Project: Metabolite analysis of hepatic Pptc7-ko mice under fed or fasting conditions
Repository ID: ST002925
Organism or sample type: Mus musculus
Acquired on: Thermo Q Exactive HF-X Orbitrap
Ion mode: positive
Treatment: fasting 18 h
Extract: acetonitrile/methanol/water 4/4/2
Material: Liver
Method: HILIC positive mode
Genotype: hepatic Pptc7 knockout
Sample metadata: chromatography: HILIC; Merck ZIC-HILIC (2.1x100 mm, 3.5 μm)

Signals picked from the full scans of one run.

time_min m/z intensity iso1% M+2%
7.03 824.6177 1.3e6 - -
7.03 766.5737 1.1e6 - -
7.03 818.6058 9.9e5 - -
7.03 826.5345 8.8e5 - -
7.03 860.6173 8.7e5 60 -
7.03 819.5700 6.5e5 - -
7.03 852.5499 4.9e5 - -
7.03 772.5491 4.2e5 - -
7.03 141.1386 2.7e5 - -
7.04 844.5261 2.6e6 52 30
7.04 221.1318 1.7e6 - -
7.04 792.5896 1.2e6 51 -
7.04 820.6207 5.3e5 70 -
7.04 848.5545 5.1e5 - -
7.04 800.9889 4.9e5 - -
7.04 111.5195 3.5e5 - -
7.05 812.2061 4.6e5 - -
7.05 787.9554 4.2e5 - -
7.06 794.6048 1.7e6 54 28
7.06 802.5368 1.6e6 - -
7.06 798.5972 9.0e5 - -
7.06 790.5734 7.3e5 64 -
7.06 825.6180 6.2e5 - -
7.06 819.6099 4.1e5 - -
7.06 842.5641 3.7e5 - -
7.06 613.5201 3.1e5 - -
7.07 820.5234 1.9e6 60 -
7.07 599.5042 1.3e6 57 -
7.07 801.6198 7.0e5 - -
7.07 795.5703 6.8e5 - -
7.07 775.5654 4.6e5 - -
7.08 792.5532 1.7e6 - -
7.08 818.5679 1.1e6 - -
7.08 790.6183 8.3e5 - -
7.08 767.5771 4.7e5 - -
7.08 157.1335 3.9e5 - -
7.09 184.0733 2.4e6 - -
7.09 775.6038 6.3e5 - -
7.09 363.3006 5.7e5 - -
7.09 823.6037 3.6e5 - -
7.09 770.6028 3.5e5 - -
7.09 827.5367 3.5e5 - -
7.11 797.5884 2.0e6 - -
7.11 794.5675 1.4e6 - -
7.11 803.5412 8.4e5 - -
7.13 768.5899 1.3e6 42 -
7.13 793.5576 1.1e6 - -
7.13 769.5581 1.0e6 - -
7.13 822.5377 6.9e5 - -
7.13 799.6024 4.2e5 - -
7.14 800.6179 1.5e6 - -
7.14 774.5633 6.9e5 - -
7.14 783.0643 3.5e5 - -
7.15 770.5695 2.9e6 53 -
7.15 575.5036 5.8e5 - -
7.16 794.5083 6.8e5 - -
7.16 760.9296 4.2e5 - -
7.16 133.0512 3.4e5 - -
7.18 770.0628 5.0e5 - -
7.18 189.7677 2.6e5 - -
7.18 746.5684 2.8e6 52 15
7.18 88.1126 1.0e6 - -
7.18 746.6055 8.4e5 68 -
7.18 824.5533 5.9e5 82 -
7.18 799.5331 5.3e5 - -
7.18 704.5218 4.6e5 58 -
7.19 781.0529 1.3e6 60 -
7.19 862.5528 8.5e5 54 -
7.19 836.5476 8.2e5 - -
7.19 766.5351 6.6e5 74 -
7.19 728.5240 5.7e5 75 -
7.19 718.5393 3.2e5 - -
7.19 650.4388 2.4e5 - -
7.21 706.5375 1.8e6 45 -
7.21 752.5227 1.1e6 54 -
7.21 138.0429 6.3e5 - -
7.21 720.5531 6.3e5 - -
7.21 763.7109 6.0e5 - -
7.21 178.0724 5.8e5 - -
7.21 753.4808 5.7e5 - -
7.21 757.2017 5.5e5 - -
7.21 502.2933 4.1e5 - -
7.21 537.1681 3.8e5 - -
7.21 720.5905 3.7e5 - -
7.21 99.0809 3.4e5 - -
7.21 770.5082 3.3e5 - -
7.21 559.1509 3.1e5 - -
7.21 139.1311 3.1e5 - -
7.21 166.1340 2.7e5 - -
7.21 764.7256 2.5e5 - -
7.21 87.0922 2.4e5 - -
7.21 188.0563 1.9e6 - -
7.21 307.0439 1.6e6 15 -
7.21 131.0816 7.8e5 - -
7.21 332.0965 7.8e5 - -
7.21 276.1917 5.1e5 - -
7.22 186.1853 2.2e6 13 -
7.22 865.5285 2.2e6 53 29
7.22 148.0427 1.1e6 - -
7.22 680.4795 7.7e5 - -
7.22 129.1023 7.5e5 - -
7.22 415.2113 7.2e5 - -
7.22 793.0549 7.0e5 - -
7.22 794.0612 5.9e5 58 -
7.22 313.2848 4.7e5 - -
7.22 881.5022 4.6e5 - -
7.22 398.2416 4.4e5 - -
7.22 807.0680 3.4e5 - -
7.22 360.2016 3.3e5 - -
7.22 627.5341 3.2e5 - -
7.22 437.1937 3.2e5 - -
7.22 453.1676 3.0e5 - -
7.22 342.2639 2.8e5 - -
7.22 334.2952 2.7e5 - -
7.22 343.2956 2.5e5 - -
7.22 376.0475 2.2e5 - -
7.23 158.1176 1.5e6 11 -
7.23 111.0920 1.3e6 - -
7.23 143.1180 9.4e5 - -
7.23 130.1228 6.9e5 - -
7.23 130.0864 6.8e5 - -
7.23 318.3003 6.5e5 - -
7.23 262.1913 5.3e5 - -
7.23 74.0607 4.6e5 - -
7.23 155.1179 4.1e5 - -
7.23 184.1332 3.6e5 - -
7.23 230.1864 3.4e5 - -
7.23 203.1835 3.3e5 - -
7.23 101.1078 3.3e5 - -
7.23 128.1435 3.0e5 - -
7.24 158.1540 2.5e6 11 -
7.24 156.1020 1.4e6 12 -
7.25 74.0971 1.1e6 - -
7.25 685.4364 1.1e6 52 14
7.25 913.5293 8.3e5 - -
7.25 889.5284 7.5e5 48 -
7.25 701.4106 5.1e5 47 -
7.25 123.9410 4.0e5 - -
7.25 893.5586 3.8e5 52 -
7.25 817.5555 3.8e5 - -
7.25 455.2963 3.7e5 - -
7.25 472.3421 3.6e5 - -
7.25 154.0975 3.2e5 - -
7.25 476.2751 3.0e5 - -
7.25 184.1445 2.9e5 - -
7.25 868.5430 2.5e5 - -
7.25 188.1104 2.5e5 - -
7.25 212.1183 2.4e5 - -
7.27 148.9934 1.0e6 - -
7.27 165.1387 1.0e6 - -
7.27 393.2860 7.7e5 - -
7.27 258.2792 4.6e5 - -
7.27 764.5372 4.5e5 53 -
7.27 724.5118 4.4e5 49 -
7.27 236.1757 4.3e5 - -
7.27 526.2926 4.2e5 - -
7.27 302.3053 3.7e5 - -
7.27 891.5445 3.6e5 47 -
7.27 442.3526 3.4e5 - -
7.27 176.1282 3.4e5 - -
7.27 192.9445 3.3e5 - -
7.27 275.2775 3.2e5 - -
7.27 432.2382 3.0e5 - -
7.27 156.1384 2.5e5 - -
7.27 202.2166 2.3e5 - -
7.27 104.0710 2.2e5 - -
7.28 221.1698 2.7e6 29 -
7.28 255.2193 2.6e6 32 -
7.28 124.0871 1.6e6 - -
7.28 454.3891 1.6e6 26 -
7.28 107.9672 1.5e6 - -
7.28 172.1154 6.3e5 - -
7.28 132.1020 5.3e5 - -
7.28 478.2934 4.4e5 - -
7.28 196.1809 3.4e5 - -
7.28 169.1336 3.4e5 - -
7.28 151.1231 3.1e5 - -
7.28 440.3736 3.1e5 - -
7.28 552.3928 2.8e5 87 -
7.28 127.0867 2.7e5 - -
7.28 473.2649 2.5e5 - -
7.28 97.0765 2.5e5 - -
7.28 218.2115 2.2e5 - -
7.29 446.3261 2.2e6 28 -
7.29 194.1387 1.7e6 - -
7.29 452.3736 1.3e6 35 -
7.29 482.3243 7.0e5 27 -
7.29 362.7589 6.1e5 47 -
7.29 137.1074 5.4e5 - -
7.29 450.3589 5.4e5 35 -
7.29 480.3090 4.3e5 - -
7.29 541.3483 4.2e5 36 -
7.29 112.0873 4.2e5 - -
7.29 148.1121 4.1e5 - -
7.29 197.1649 3.3e5 - -
7.29 572.4277 3.1e5 - -
7.29 110.0968 2.9e5 - -
7.29 306.2639 2.7e5 - -
7.29 346.3316 2.4e5 - -
7.29 440.3368 2.4e5 - -
7.29 238.1650 2.3e5 - -
7.30 120.0810 2.7e6 9 -
7.30 74.0971 1.3e6 - -
7.30 156.1132 1.2e6 - -
7.30 89.0796 1.2e6 - -
7.30 502.2777 8.7e5 37 -
7.30 177.1387 7.2e5 - -
7.30 253.2387 5.5e5 - -
7.30 260.1469 3.1e5 - -
7.30 114.0917 2.5e5 - -
7.30 88.0511 2.5e5 - -
7.30 106.0655 2.2e5 - -
7.30 454.2927 1.3e6 - -
7.30 721.5072 1.3e6 55 14
7.30 216.1207 1.1e6 - -
7.30 172.0944 9.7e5 - -
7.30 115.0869 7.9e5 - -
7.30 144.1383 5.6e5 - -
7.30 194.1652 4.0e5 - -
7.30 206.1211 3.1e5 - -
7.30 463.3278 2.9e5 - -
7.30 267.0087 2.6e5 - -
7.31 412.3422 7.4e5 27 -
7.31 170.9699 3.8e5 - -
7.31 180.1495 3.5e5 - -
7.31 205.1548 3.5e5 - -
7.32 104.1074 2.1e6 - -
7.32 414.3578 8.5e5 31 -
7.32 423.3296 6.9e5 - -
7.32 170.1288 4.0e5 - -
7.32 102.0343 3.6e5 - -
7.32 101.0714 3.3e5 - -
7.33 790.5743 7.3e5 - -
7.33 914.5338 4.9e5 67 -
7.33 941.5597 4.2e5 - -
7.33 420.3093 3.3e5 - -
7.33 377.2630 2.9e5 - -
7.33 939.5440 2.6e5 - -
7.33 90.0555 2.5e5 - -
7.34 872.5567 1.3e6 34 -
7.34 766.5739 1.1e6 51 -
7.34 848.6143 1.0e6 33 -
7.34 870.5427 1.0e6 - -
7.34 852.5505 9.2e5 78 -
7.34 860.6174 8.1e5 58 -
7.34 831.0678 4.6e5 - -
7.34 184.0030 2.3e5 - -
7.35 824.6175 9.6e5 52 -
7.35 848.5557 9.5e5 - -
7.35 842.5638 6.7e5 62 -
7.35 818.6056 6.6e5 47 -
7.36 794.6055 1.6e6 45 25
7.36 826.5347 1.2e6 58 -
7.36 818.5657 1.2e6 53 -
7.36 910.5520 6.9e5 39 -
7.36 422.7618 5.8e5 - -
7.37 792.5900 8.0e5 - -
7.37 864.6223 7.9e5 63 -
7.37 816.5488 6.3e5 126 -
7.37 819.0651 3.9e5 - -
7.37 904.5357 3.8e5 - -
7.38 802.5365 2.5e6 43 -
7.38 792.5530 2.1e6 - -
7.38 793.5579 2.0e6 - -
7.38 768.5899 1.8e6 27 -
7.38 840.6217 5.7e5 - -
7.38 805.0514 5.2e5 - -
7.38 813.5466 3.3e5 - -
7.39 768.5529 2.0e6 - -
7.39 410.7618 6.1e5 - -
7.39 888.5626 5.9e5 - -
7.39 886.5524 5.9e5 59 -
7.39 880.5369 4.0e5 - -
7.41 822.5367 1.8e6 - -
7.41 800.6174 1.6e6 52 -
7.41 798.5970 6.3e5 - -
7.42 794.5671 1.4e6 43 -
7.42 824.5535 1.2e6 60 -
7.42 794.0594 4.4e5 - -
7.42 776.5187 3.6e5 - -
7.43 753.4838 7.1e5 - -
7.43 763.7049 7.0e5 - -
7.43 200.0043 3.1e5 - -
7.44 184.0733 2.2e6 - -
7.44 398.7619 1.4e6 37 -
7.44 769.5574 1.1e6 82 -
7.44 794.5080 6.0e5 48 -
7.44 771.0627 4.0e5 - -
7.45 746.5674 2.8e6 43 13
7.45 856.5394 9.3e5 68 -
7.45 774.5629 8.6e5 45 -
7.45 777.5410 7.2e5 87 -
7.45 840.5625 7.1e5 78 -
7.45 746.6054 6.6e5 44 -
7.45 875.5072 6.3e5 - -
7.45 787.0281 4.3e5 - -
7.45 878.5240 3.7e5 - -
7.45 779.0500 3.7e5 - -
7.46 862.5535 1.9e6 46 30
7.46 816.6215 1.8e6 48 24
7.46 865.5280 1.7e6 46 -
7.46 781.0532 1.7e6 48 -
7.46 766.5350 7.8e5 - -
7.46 767.5389 6.2e5 - -
7.46 728.5228 5.8e5 - -
7.46 770.5084 5.6e5 - -
7.46 729.5254 4.4e5 - -
7.46 860.5402 3.0e5 - -
7.46 881.5006 3.0e5 - -
7.46 938.5392 2.7e5 - -
7.46 415.3613 2.6e5 - -
7.47 836.5436 2.6e6 50 21
7.47 752.5212 1.9e6 41 -
7.47 396.3109 1.8e6 - -
7.47 335.2690 1.7e6 25 -
7.47 368.2795 1.2e6 29 -
7.47 720.5534 7.0e5 - -
7.47 834.5268 5.0e5 - -
7.47 720.5905 4.1e5 - -
7.47 856.5819 3.1e5 - -
7.48 422.3251 2.5e6 - -
7.48 150.1125 2.1e6 - -
7.48 509.4315 1.8e6 31 -
7.48 120.0810 1.7e6 - -
7.48 750.5224 1.7e6 49 -
7.48 706.5378 1.5e6 35 -
7.48 115.0869 8.8e5 - -
7.48 394.2940 8.6e5 - -
7.48 100.1125 5.4e5 - -
7.48 704.5223 5.3e5 - -
7.48 502.2787 3.1e5 47 -
7.48 119.1262 2.6e5 - -
7.49 156.1132 2.0e6 - -
7.49 172.0944 1.9e6 - -
7.49 216.1207 1.7e6 8 -
7.49 253.2386 7.2e5 - -
7.49 112.0873 6.0e5 - -
7.49 180.1495 4.8e5 - -
7.49 234.1964 4.4e5 - -
7.49 139.0179 3.4e5 - -
7.49 240.1018 3.3e5 - -
7.50 107.9672 1.0e6 - -
7.50 170.1288 6.3e5 - -
7.50 206.0275 4.4e5 - -
7.50 130.1228 3.0e5 - -
7.51 200.9967 2.3e6 - -
7.51 281.9519 1.5e6 - -
7.51 808.5139 1.1e6 49 28
7.51 363.9549 8.0e5 - -
7.51 420.3087 7.1e5 - -
7.51 241.0255 5.9e5 - -
7.51 784.5165 5.8e5 40 -
7.51 225.0294 5.4e5 - -
7.51 701.4099 5.0e5 54 -
7.51 426.9873 4.5e5 - -
7.51 386.3264 4.4e5 28 -
7.51 158.9723 4.3e5 - -
7.51 397.3144 3.7e5 - -
7.51 420.9704 3.7e5 - -
7.51 278.9554 3.3e5 - -
7.51 339.0176 3.3e5 - -
7.51 124.0243 3.3e5 - -
7.51 297.9910 3.2e5 - -
7.51 379.9941 3.0e5 - -
7.51 814.5507 3.0e5 - -
7.51 323.0401 2.8e5 - -
7.51 282.0134 2.8e5 - -
7.51 364.0166 2.7e5 - -
7.51 362.9571 2.6e5 - -
7.51 502.9744 2.4e5 - -
7.51 132.0479 2.4e5 - -
7.51 357.9880 2.2e5 - -
7.52 140.0018 2.3e6 - -
7.52 344.9844 1.4e6 10 -
7.52 206.0775 1.2e6 - -
7.52 247.0039 1.1e6 16 14
7.52 116.0709 8.0e5 - -
7.52 240.9755 7.9e5 - -
7.52 304.0080 7.0e5 - -
7.52 280.9541 5.9e5 - -
7.52 329.0070 4.4e5 22 -
7.52 297.9259 3.1e5 - -
7.52 183.0615 2.7e5 - -
7.52 360.9584 2.4e5 - -
7.53 202.9941 2.8e5 - -
7.54 262.9815 2.7e6 7 -
7.54 180.9784 8.5e5 - -
7.54 266.1241 5.4e5 - -
7.54 858.5232 4.2e5 - -
7.54 453.1674 3.7e5 32 -
7.54 166.0547 3.2e5 - -
7.54 338.9676 2.4e5 - -
7.55 812.5439 1.7e6 52 -
7.55 185.0214 4.6e5 - -
7.55 184.0030 4.2e5 - -
7.55 392.2777 4.0e5 - -
7.55 199.0390 3.4e5 - -
7.55 240.0278 2.6e5 - -
7.56 373.3142 1.5e6 - -
7.56 124.0871 6.2e5 - -
